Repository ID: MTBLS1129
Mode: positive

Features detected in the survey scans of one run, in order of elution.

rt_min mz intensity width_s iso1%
4.01 280.098 6.7e3 2 -
4.02 169.046 4.8e3 66 -
4.02 557.311 4.3e3 3 -
4.03 756.056 8.8e3 3 113
4.03 660.095 4.4e3 3 43
4.03 771.897 5.4e3 3 57
4.03 810.598 3.8e3 9 -
4.04 738.051 1.1e4 3 113
4.05 805.194 4.7e3 2 79
4.05 805.443 4.2e3 2 -
4.05 282.903 3.7e3 3 -
4.05 559.514 5.5e3 3 -
4.05 699.136 4.8e3 3 56
4.05 559.713 4.1e3 3 -
4.06 779.733 7.5e3 3 132
4.06 758.876 4.9e3 3 63
4.06 759.126 4.3e3 3 -
4.07 770.397 8.0e3 3 66
4.07 616.718 4.8e3 3 -
4.08 609.535 1.7e4 3 -
4.08 616.520 5.4e3 3 -
4.08 770.148 4.6e3 3 150
4.08 788.616 3.7e3 15 -
4.09 427.268 1.1e4 3 25
4.10 427.264 1.2e4 4 25
4.10 257.975 5.9e3 21 -
4.13 760.583 7.8e3 71 39
4.13 296.117 4.7e3 3 -
4.13 833.716 4.9e3 3 -
4.14 299.109 8.4e3 3 -
4.14 833.461 4.9e3 2 62
4.14 219.896 3.9e3 25 -
4.15 943.727 6.3e3 3 73
4.16 771.076 1.5e4 3 134
4.16 943.973 5.8e3 3 -
4.20 213.146 4.2e3 3 -
4.21 471.183 1.2e4 3 20
4.21 861.740 3.7e3 2 64
4.21 282.907 3.9e3 8 -
4.22 261.110 5.7e3 3 -
